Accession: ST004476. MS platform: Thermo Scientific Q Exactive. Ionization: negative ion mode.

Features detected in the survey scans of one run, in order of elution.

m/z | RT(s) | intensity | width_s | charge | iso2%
159.905 | 189 | 2.8e5 | 10 | - | -
210.931 | 189 | 5.8e5 | 19 | - | -
209.949 | 189 | 5.3e5 | 15 | - | -
153.869 | 189 | 4.5e5 | 14 | - | -
132.954 | 189 | 3.0e5 | 28 | - | -
276.978 | 189 | 2.9e5 | 27 | - | -
172.842 | 189 | 1.5e5 | 11 | - | -
174.839 | 189 | 1.4e5 | 11 | - | -
270.798 | 189 | 1.3e5 | 18 | - | -
210.842 | 189 | 1.3e5 | 22 | - | -
258.921 | 189 | 1.2e5 | 33 | - | -
135.051 | 190 | 2.5e5 | 31 | - | -
130.957 | 190 | 7.8e5 | 28 | - | -
120.038 | 190 | 2.4e5 | 47 | - | -
268.801 | 190 | 1.9e5 | 18 | - | -
97.041 | 190 | 1.2e5 | 13 | - | -
312.908 | 191 | 2.2e5 | 38 | - | -
152.884 | 191 | 2.3e5 | 36 | - | -
330.919 | 192 | 4.7e5 | 31 | - | -
150.887 | 192 | 2.6e5 | 35 | - | -
96.922 | 194 | 4.0e5 | 42 | - | -
128.999 | 194 | 1.6e5 | 30 | - | -
332.916 | 195 | 2.0e5 | 31 | 1 | -
169.017 | 195 | 1.6e5 | 31 | - | -
198.954 | 201 | 1.3e5 | 30 | - | -
108.902 | 202 | 1.8e5 | 53 | - | -
132.900 | 203 | 2.2e5 | 48 | - | -
117.983 | 203 | 1.4e5 | 19 | - | -
135.895 | 204 | 4.9e5 | 48 | - | -
137.892 | 205 | 1.8e5 | 47 | - | -
293.176 | 207 | 1.4e5 | 42 | - | -
194.906 | 207 | 1.4e5 | 37 | - | -
114.896 | 207 | 1.3e5 | 23 | - | -
116.894 | 208 | 1.3e5 | 15 | - | -
242.122 | 209 | 1.3e5 | 11 | - | -
76.970 | 211 | 2.8e5 | 42 | - | -
244.137 | 211 | 1.5e5 | 11 | - | -
252.884 | 211 | 1.3e5 | 11 | - | -
140.919 | 213 | 6.8e5 | 16 | - | -
140.872 | 213 | 1.3e5 | 21 | - | -
138.875 | 213 | 4.0e5 | 21 | - | -
74.962 | 213 | 1.9e5 | 39 | - | -
96.977 | 213 | 1.6e5 | 40 | - | -
157.996 | 213 | 1.3e5 | 2 | - | -
136.877 | 213 | 3.7e5 | 22 | - | -
95.980 | 214 | 2.4e5 | 40 | - | -
142.917 | 215 | 6.9e5 | 16 | - | -
91.030 | 216 | 1.4e5 | 11 | - | -
98.949 | 218 | 3.6e5 | 44 | - | -
166.015 | 218 | 1.7e5 | 51 | - | -
270.928 | 219 | 3.0e5 | 11 | - | -
268.930 | 219 | 3.0e5 | 13 | - | -
250.993 | 220 | 1.3e5 | 13 | - | -
155.108 | 221 | 2.4e5 | 8 | 1 | -
218.082 | 221 | 1.9e5 | 28 | - | -
284.267 | 222 | 1.6e5 | 39 | - | -
250.001 | 222 | 3.3e5 | 12 | 1 | -
186.103 | 222 | 1.5e5 | 45 | - | -
239.059 | 222 | 1.5e5 | 27 | - | -
288.619 | 223 | 2.6e5 | 18 | - | -
175.124 | 223 | 2.0e5 | 34 | 1 | -
100.946 | 223 | 1.5e5 | 33 | - | -
294.601 | 223 | 1.4e5 | 20 | 2 | -
135.971 | 223 | 9.0e5 | 43 | - | -
205.160 | 223 | 1.6e5 | 34 | - | -
153.982 | 223 | 1.5e5 | 42 | - | -
122.976 | 223 | 1.5e5 | 26 | - | -
159.030 | 224 | 9.5e5 | 19 | - | -
283.264 | 224 | 8.4e5 | 40 | - | -
119.976 | 224 | 4.9e5 | 42 | - | -
80.965 | 224 | 1.6e5 | 113 | - | -
224.981 | 224 | 4.2e5 | 13 | - | -
81.046 | 224 | 4.1e5 | 46 | - | -
105.046 | 224 | 3.4e5 | 46 | - | -
208.986 | 224 | 2.5e5 | 19 | - | -
281.248 | 224 | 1.8e5 | 35 | 1 | -
226.978 | 224 | 1.5e5 | 14 | - | -
83.025 | 224 | 7.3e5 | 29 | - | -
287.612 | 224 | 1.6e5 | 26 | 2 | -
91.030 | 224 | 1.6e5 | 16 | - | -
141.020 | 224 | 1.5e5 | 66 | - | -
162.112 | 224 | 1.4e5 | 34 | - | -
130.066 | 225 | 4.6e5 | 32 | - | -
115.007 | 225 | 2.3e5 | 116 | - | -
148.952 | 225 | 2.8e5 | 1 | - | -
118.041 | 225 | 1.3e5 | 67 | - | -
296.111 | 225 | 3.8e5 | 22 | - | -
264.008 | 226 | 2.2e5 | 14 | - | -
145.077 | 226 | 2.1e5 | 36 | - | -
160.068 | 226 | 1.5e5 | 28 | - | -
160.040 | 226 | 2.1e5 | 28 | - | -
155.062 | 227 | 1.8e5 | 29 | - | -
163.076 | 228 | 2.0e5 | 10 | - | -
192.078 | 228 | 1.7e5 | 35 | - | -
135.056 | 228 | 1.4e5 | 24 | - | -
179.035 | 228 | 7.4e5 | 15 | 1 | -
192.082 | 228 | 2.5e5 | 20 | 2 | -
369.068 | 228 | 3.2e5 | 7 | 1 | 38
107.050 | 228 | 1.9e5 | 16 | - | -
365.117 | 228 | 1.3e5 | 7 | - | -
